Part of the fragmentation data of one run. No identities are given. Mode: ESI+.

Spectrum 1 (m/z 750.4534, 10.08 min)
189.094  5
226.948  5
301.141  15
303.167  6
365.145  6
413.267  100
414.269  36
415.273  8
461.201  4
489.209  4

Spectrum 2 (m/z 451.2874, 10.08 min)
121.087  26
331.288  22
341.232  29
381.264  21
381.299  26
382.283  22
413.268  100
414.272  36
419.255  22
448.271  28

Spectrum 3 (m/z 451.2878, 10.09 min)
156.084  30
165.015  30
168.109  39
244.967  33
270.177  68
283.112  40
413.266  100
419.254  32
419.764  40
449.269  33

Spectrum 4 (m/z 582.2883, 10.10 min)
148.899  21
219.146  26
226.952  36
304.154  100
309.212  35
431.117  19
552.335  19
571.920  30
579.346  41
579.930  21

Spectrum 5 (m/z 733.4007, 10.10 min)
139.032  67
226.949  100
255.216  67
345.232  82
375.245  74
435.305  81
512.310  68
535.093  67
565.101  78
731.485  72

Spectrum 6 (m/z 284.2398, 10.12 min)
111.116  55
155.178  56
169.156  48
170.109  52
189.086  52
205.039  51
231.890  59
266.279  100
282.286  54
284.244  54

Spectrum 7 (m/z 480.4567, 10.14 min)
195.140  56
242.288  72
249.151  49
284.336  54
339.245  46
411.228  45
434.129  49
477.235  63
477.315  100
478.762  47

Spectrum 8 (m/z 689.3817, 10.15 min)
200.965  78
211.070  69
214.157  84
332.135  77
401.945  70
498.912  65
517.239  70
605.526  89
686.432  95
689.373  100

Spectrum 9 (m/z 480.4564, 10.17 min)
121.071  51
227.202  48
242.280  49
250.126  57
255.178  61
313.823  52
413.272  92
441.304  100
478.270  58
478.431  63

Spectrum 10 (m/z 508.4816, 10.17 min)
214.175  69
246.089  47
252.201  50
281.132  50
306.906  43
371.158  49
444.868  58
491.409  100
505.334  73
506.739  47

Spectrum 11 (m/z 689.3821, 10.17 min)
140.148  45
159.971  50
226.948  100
230.042  44
258.952  46
556.857  71
650.842  45
685.418  53
686.441  61
687.478  45

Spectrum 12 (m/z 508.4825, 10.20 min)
259.125  72
284.335  100
286.038  64
375.278  96
425.129  50
453.794  51
471.350  49
472.123  59
485.360  49
505.249  59

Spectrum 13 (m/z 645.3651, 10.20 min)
173.123  28
209.057  24
471.115  40
498.903  26
503.296  25
510.896  27
608.306  28
625.063  26
643.284  100
643.440  25

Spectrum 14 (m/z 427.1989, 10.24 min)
159.009  9
226.951  100
280.209  10
301.212  11
360.936  9
367.221  19
422.291  9
424.491  22
425.452  12
425.489  16

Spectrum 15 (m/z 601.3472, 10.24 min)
158.965  60
226.949  56
284.312  43
316.133  44
321.165  59
586.416  46
598.409  66
598.447  52
599.413  71
599.479  100

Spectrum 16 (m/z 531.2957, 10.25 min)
130.161  80
226.957  55
245.120  49
262.919  47
264.946  49
397.207  65
465.214  50
466.326  49
497.319  64
529.400  100

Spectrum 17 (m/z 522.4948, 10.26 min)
270.312  100
271.323  39
355.223  27
368.957  26
373.385  26
388.854  26
475.346  26
485.277  24
488.324  39
520.338  41

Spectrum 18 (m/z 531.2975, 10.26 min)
123.081  54
226.948  100
289.184  55
322.248  55
498.922  54
528.542  57
529.281  69
529.324  63
529.448  76
529.551  85

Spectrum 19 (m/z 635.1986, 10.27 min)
226.954  14
430.913  14
461.232  16
533.258  11
561.284  100
562.287  46
563.302  36
564.301  13
589.276  11
607.297  13

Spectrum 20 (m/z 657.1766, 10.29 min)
195.107  43
284.300  45
438.296  43
484.229  49
539.237  81
540.242  72
585.283  100
586.291  69
595.427  38
655.446  43

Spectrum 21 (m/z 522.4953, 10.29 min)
134.970  40
233.086  44
270.313  100
388.856  39
424.331  37
479.247  37
504.298  38
520.315  42
520.428  44
520.586  65

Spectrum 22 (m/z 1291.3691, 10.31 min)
389.039  4
430.909  5
603.483  4
657.303  100
658.305  48
659.309  7
676.284  4
684.486  4
701.263  5
753.482  4

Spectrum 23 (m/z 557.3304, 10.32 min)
158.962  56
197.122  58
200.964  64
286.251  55
364.172  56
423.267  65
554.372  76
554.862  100
555.318  67
555.444  74

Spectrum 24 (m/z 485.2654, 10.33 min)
108.872  37
204.994  35
263.145  35
351.706  41
352.890  60
441.300  49
468.378  40
482.256  100
482.555  60
483.275  57

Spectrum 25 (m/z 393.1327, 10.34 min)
143.026  85
158.961  94
159.112  89
172.127  92
188.979  96
196.106  89
204.092  100
289.177  91
391.200  87
391.242  83

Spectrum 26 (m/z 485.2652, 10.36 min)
216.933  45
421.314  39
429.758  42
454.782  41
481.568  44
482.555  100
482.929  41
483.265  65
483.300  97
483.348  61

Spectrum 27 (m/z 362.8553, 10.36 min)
158.964  31
205.102  9
222.155  9
226.950  100
227.954  16
294.936  11
302.865  12
320.696  10
360.112  16
361.142  10

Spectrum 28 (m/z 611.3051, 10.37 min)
200.957  45
226.952  61
293.211  54
320.183  40
329.190  40
422.262  42
549.283  51
608.932  68
609.297  89
609.397  100

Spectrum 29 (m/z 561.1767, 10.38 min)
314.257  24
473.237  40
474.239  50
504.311  28
505.258  39
533.255  100
534.259  76
558.442  41
558.514  37
559.391  34

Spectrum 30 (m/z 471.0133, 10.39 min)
172.116  30
174.107  9
226.947  10
346.142  11
428.290  10
441.262  11
468.308  13
468.540  14
469.292  17
469.388  100

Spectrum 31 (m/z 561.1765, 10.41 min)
433.210  28
435.253  40
447.219  32
461.238  48
474.239  31
507.279  27
533.258  100
534.258  75
535.273  78
536.308  40

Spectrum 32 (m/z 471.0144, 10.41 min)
116.056  10
150.128  10
172.115  27
192.063  23
268.059  10
337.138  9
428.284  19
454.334  10
469.290  15
469.383  100

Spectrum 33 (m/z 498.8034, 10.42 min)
158.961  17
181.087  12
226.952  100
227.958  17
294.937  13
320.861  13
352.813  12
354.280  13
480.407  12
496.543  18

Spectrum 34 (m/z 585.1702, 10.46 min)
165.096  40
243.943  37
266.140  37
362.924  42
557.263  38
558.282  45
582.404  100
583.291  42
583.358  51
583.414  65

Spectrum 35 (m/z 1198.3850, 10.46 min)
226.952  4
561.281  5
563.302  100
564.303  37
565.309  6
585.280  7
586.284  6
635.321  54
636.326  30
637.327  9

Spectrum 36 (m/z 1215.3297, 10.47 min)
563.303  17
564.310  11
585.284  100
586.288  49
587.293  11
607.261  23
653.280  12
657.304  65
658.306  29
1169.561  12

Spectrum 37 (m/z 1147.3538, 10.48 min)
226.949  12
243.946  21
362.924  11
379.921  8
563.301  21
583.874  11
585.284  100
586.284  59
587.287  24
657.302  8

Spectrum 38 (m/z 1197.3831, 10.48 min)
430.909  14
562.290  35
563.301  100
564.305  55
565.302  25
586.293  17
587.283  19
635.323  76
636.328  30
637.325  24

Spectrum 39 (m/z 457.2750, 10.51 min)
165.158  67
184.886  68
184.923  68
216.084  72
257.268  67
271.163  68
284.131  72
454.499  96
455.269  100
457.276  77

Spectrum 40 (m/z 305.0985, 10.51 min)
157.103  87
172.117  81
185.118  100
202.965  85
270.875  79
274.140  75
281.160  79
283.092  75
303.104  77
303.153  83

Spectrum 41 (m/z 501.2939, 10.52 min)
150.128  17
157.125  18
215.097  18
226.950  100
362.920  47
363.935  20
375.267  18
388.851  30
432.851  22
498.305  23

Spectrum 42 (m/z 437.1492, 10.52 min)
232.980  30
307.245  32
369.195  28
395.033  37
406.213  37
420.494  30
434.127  29
434.289  79
435.224  32
435.286  100

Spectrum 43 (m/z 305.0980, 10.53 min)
90.975  68
185.121  100
214.242  80
238.899  54
248.941  91
251.280  64
287.191  80
303.109  91
303.145  57
303.309  73

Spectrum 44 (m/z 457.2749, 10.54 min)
167.012  63
184.890  37
320.871  36
329.133  43
393.207  41
454.838  40
455.279  62
455.312  100
455.497  69
457.271  47

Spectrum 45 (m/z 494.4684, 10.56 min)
226.948  98
227.130  94
315.172  94
353.257  85
359.845  94
368.094  91
419.772  98
437.250  91
454.316  100
489.834  93

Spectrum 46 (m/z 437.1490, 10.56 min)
162.996  32
224.105  32
315.158  28
320.875  32
375.253  30
388.859  37
434.289  100
434.375  51
435.227  29
435.284  94

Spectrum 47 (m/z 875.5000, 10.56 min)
226.953  11
441.293  19
442.299  15
455.310  10
457.272  28
457.365  100
458.277  10
458.369  21
459.266  9
471.104  12

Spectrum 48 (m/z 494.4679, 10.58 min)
184.890  35
226.955  69
227.129  100
232.130  32
313.320  29
353.273  51
373.717  32
430.918  42
473.822  32
492.395  35

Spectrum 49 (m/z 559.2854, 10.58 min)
232.142  39
436.268  45
447.216  89
461.234  53
507.279  37
533.259  37
534.262  76
535.288  100
548.275  41
557.433  39

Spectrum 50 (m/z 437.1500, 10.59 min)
175.035  31
212.090  32
252.883  35
320.859  34
371.176  56
374.992  38
407.241  38
434.285  100
435.295  57
435.351  51

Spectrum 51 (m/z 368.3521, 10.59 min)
142.085  78
173.082  81
231.058  83
243.950  100
299.051  72
300.963  79
324.335  86
325.339  76
328.210  74
366.192  72

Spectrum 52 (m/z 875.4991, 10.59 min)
226.953  17
362.930  9
441.293  37
443.300  8
455.281  12
457.269  15
457.364  100
458.368  32
471.098  10
472.112  8

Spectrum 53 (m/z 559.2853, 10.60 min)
226.953  53
288.936  42
433.261  39
435.262  40
447.217  52
461.237  51
473.227  44
529.325  42
535.308  100
557.437  58

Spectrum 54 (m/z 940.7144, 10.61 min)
226.950  25
228.958  12
288.935  11
391.261  11
456.921  11
522.597  100
523.599  96
524.603  25
586.297  13
938.581  16

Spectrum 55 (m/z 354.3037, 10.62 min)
116.105  28
136.078  23
144.139  23
158.969  24
268.300  30
284.295  100
309.104  25
337.256  26
352.156  25
352.230  22

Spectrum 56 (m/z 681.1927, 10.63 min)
158.962  39
226.952  49
503.246  60
549.307  56
593.278  100
635.297  56
677.445  46
678.288  43
678.528  46
679.447  72

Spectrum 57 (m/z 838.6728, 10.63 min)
155.027  10
158.961  20
165.015  11
226.951  100
441.294  22
566.893  21
634.872  12
702.866  18
703.847  15
771.492  12

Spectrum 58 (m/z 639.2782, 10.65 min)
136.057  57
142.066  65
158.961  77
255.234  58
283.259  100
430.912  73
556.831  61
635.407  59
636.334  58
637.342  98

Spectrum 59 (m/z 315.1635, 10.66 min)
154.099  53
164.918  55
178.985  43
249.916  42
257.188  42
312.324  47
313.208  95
313.234  100

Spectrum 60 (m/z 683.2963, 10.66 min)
264.177  45
283.913  41
362.919  47
593.272  52
606.320  89
641.940  44
680.284  100
680.836  47
681.277  60
681.336  83

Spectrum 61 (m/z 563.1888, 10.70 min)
144.066  32
158.964  39
226.950  94
362.926  40
430.910  79
535.267  33
535.309  46
536.259  32
560.403  27
561.409  100

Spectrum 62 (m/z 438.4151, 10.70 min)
125.955  60
183.093  62
186.219  56
242.275  50
278.807  56
315.158  100
371.159  86
372.174  51
435.153  54
435.352  54

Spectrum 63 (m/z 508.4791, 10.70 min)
159.115  20
251.158  43
341.134  19
369.234  19
441.293  100
442.297  52
471.108  29
505.408  24
506.437  27
506.573  25

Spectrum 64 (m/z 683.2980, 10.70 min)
166.047  44
219.111  59
226.949  47
263.129  45
266.966  45
287.149  50
441.197  44
480.844  48
681.329  100
681.437  65

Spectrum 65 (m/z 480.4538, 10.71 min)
144.930  6
238.161  9
371.168  7
384.728  7
411.744  8
441.295  100
442.297  38
443.302  13
477.312  8
478.343  8

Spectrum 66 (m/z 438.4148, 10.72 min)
150.026  37
179.107  37
184.201  37
215.252  41
283.304  43
315.154  92
315.261  38
371.163  100
397.256  40
399.210  43

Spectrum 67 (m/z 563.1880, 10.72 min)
226.949  31
294.937  22
362.923  15
430.913  34
435.258  27
534.262  14
535.264  25
535.300  35
561.323  24
561.408  100

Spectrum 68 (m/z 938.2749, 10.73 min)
226.951  26
522.594  79
523.600  28
634.885  14
636.294  15
649.253  15
902.491  100
903.488  95
904.484  39
905.501  29

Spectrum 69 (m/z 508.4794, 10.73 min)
228.021  24
439.144  24
441.294  82
442.303  57
465.405  22
471.108  35
505.419  69
506.327  22
506.367  24
506.423  100

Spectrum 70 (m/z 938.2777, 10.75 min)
226.949  23
522.595  100
523.593  36
641.231  24
858.456  19
902.488  90
903.488  50
904.481  54
905.495  34
935.564  24

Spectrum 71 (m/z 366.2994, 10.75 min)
102.090  17
130.125  11
186.184  11
187.184  10
200.197  11
284.294  100
285.292  16
325.322  19
350.267  16
363.324  15

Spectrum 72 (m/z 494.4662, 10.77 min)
150.984  32
226.952  73
227.126  76
242.281  70
270.317  44
353.267  33
381.200  31
455.312  100
463.297  35
492.295  40

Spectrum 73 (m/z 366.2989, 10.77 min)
133.102  13
151.152  18
176.143  14
188.994  18
252.890  15
255.170  14
265.178  17
284.294  100
285.294  40
300.682  19

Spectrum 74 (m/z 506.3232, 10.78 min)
144.078  18
226.952  17
232.137  19
371.165  31
438.244  22
441.296  100
442.298  32
503.409  19
504.409  23
504.520  25

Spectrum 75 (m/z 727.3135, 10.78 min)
191.107  45
195.175  48
242.926  46
320.866  45
341.197  45
364.357  45
441.294  87
685.425  100
686.431  60
723.510  45

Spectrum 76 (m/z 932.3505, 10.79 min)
352.265  25
396.151  32
681.403  34
864.490  44
896.514  100
897.523  56
898.523  32
914.527  86
915.530  54
916.535  43

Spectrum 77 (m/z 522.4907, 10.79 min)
184.890  57
270.318  100
271.317  68
315.930  49
441.305  64
442.296  50
519.490  72
519.555  55
520.324  60
520.581  84

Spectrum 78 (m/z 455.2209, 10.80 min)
111.119  42
216.920  39
226.254  36
272.126  44
319.897  35
386.186  37
413.217  48
452.303  38
453.216  59
453.288  100

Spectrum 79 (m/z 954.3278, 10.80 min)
187.152  49
190.088  52
226.953  55
441.301  48
522.594  100
535.424  64
651.266  76
652.264  74
653.264  97
918.524  55

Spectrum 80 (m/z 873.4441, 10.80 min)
226.951  24
441.299  68
442.299  56
443.311  14
455.311  93
456.316  32
457.315  19
457.365  100
458.360  14
459.376  19

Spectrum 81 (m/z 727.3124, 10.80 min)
158.963  100
226.945  65
252.880  47
342.209  42
362.915  42
592.804  59
595.399  45
664.480  43
685.427  86
725.402  49

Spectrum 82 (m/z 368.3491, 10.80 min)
116.108  82
155.085  84
165.013  73
186.891  100
231.093  73
252.871  70
272.234  71
291.197  73
295.307  86
365.125  80

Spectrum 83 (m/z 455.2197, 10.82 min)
172.147  51
175.015  47
189.017  46
229.086  59
315.163  100
417.057  47
419.250  53
452.514  48
453.230  58
453.271  53

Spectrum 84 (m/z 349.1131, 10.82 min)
196.950  100
204.108  74
250.894  97
280.985  81
345.190  88
346.319  63
346.356  67
347.179  82

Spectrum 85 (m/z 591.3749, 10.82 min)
173.077  100
233.224  35
274.113  36
309.207  48
388.862  36
551.382  49
588.452  38
589.297  50
589.398  51
589.434  52

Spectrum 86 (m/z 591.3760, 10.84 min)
173.078  100
388.845  46
455.312  65
456.320  46
456.842  51
457.382  41
525.286  57
573.411  45
588.288  50
589.426  76

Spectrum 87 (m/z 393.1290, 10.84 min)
122.108  45
126.058  42
226.950  45
314.168  36
340.687  56
390.263  70
391.253  100
391.316  27

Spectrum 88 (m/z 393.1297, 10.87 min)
105.070  87
109.106  100
158.960  65
167.055  77
233.854  88
252.878  80
326.887  70
355.249  75
390.257  68
391.094  78

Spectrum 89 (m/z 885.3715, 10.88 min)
226.951  39
362.922  14
441.302  17
455.310  100
456.317  45
457.318  13
457.360  19
469.329  13
494.568  14
594.273  16

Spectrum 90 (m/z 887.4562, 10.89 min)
455.311  100
456.314  33
457.310  12
457.359  17
471.288  11
494.575  9
592.263  14
593.263  11
594.264  10
885.557  18

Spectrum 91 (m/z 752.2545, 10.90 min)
176.149  9
310.237  7
683.435  8
693.348  8
695.382  9
709.379  100
710.380  52
711.380  66
712.380  37
749.512  12

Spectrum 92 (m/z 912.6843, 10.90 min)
226.955  12
371.162  8
430.909  7
494.566  100
495.568  81
496.571  16
522.611  7
909.641  16
910.647  10
910.737  8

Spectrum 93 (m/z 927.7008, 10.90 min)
243.943  10
294.941  12
320.920  7
371.162  7
430.908  7
494.565  100
495.569  22
496.575  10
506.566  8
925.648  8

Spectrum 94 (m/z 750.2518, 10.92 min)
173.088  6
226.951  14
477.924  6
495.581  8
638.778  6
684.433  6
709.381  100
710.385  42
711.383  49
712.383  18

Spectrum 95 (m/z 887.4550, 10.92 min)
226.955  11
441.294  6
442.296  5
455.313  100
456.315  26
457.319  7
470.297  6
471.379  6
617.433  6
885.549  7

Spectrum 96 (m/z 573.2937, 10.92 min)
245.100  42
255.944  45
266.191  43
441.295  52
447.272  61
570.310  45
570.413  82
571.360  71
571.406  58
571.469  100

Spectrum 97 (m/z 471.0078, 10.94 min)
172.116  42
200.953  34
209.082  25
265.960  56
336.919  33
468.431  27
469.254  84
469.296  25
469.328  44
469.377  100

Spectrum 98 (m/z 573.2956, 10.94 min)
117.073  38
371.163  47
432.239  44
441.296  62
552.051  52
559.275  39
569.321  53
570.430  39
571.383  40
571.465  100

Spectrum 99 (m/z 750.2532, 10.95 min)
226.956  6
243.946  5
693.349  7
694.348  10
709.382  100
710.383  66
711.383  46
712.381  24
713.383  5
746.840  4

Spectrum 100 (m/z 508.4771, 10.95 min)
150.127  30
171.068  31
211.124  30
227.128  36
276.163  28
371.171  41
373.709  30
441.296  100
442.305  65
506.330  52

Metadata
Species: Cyanobacteria
MS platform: maXis
Preparation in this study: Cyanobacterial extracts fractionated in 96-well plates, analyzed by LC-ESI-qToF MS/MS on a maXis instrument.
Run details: method: LC-ESI-qToF MS/MS, maXis
Title: Cyanobacteria
MassIVE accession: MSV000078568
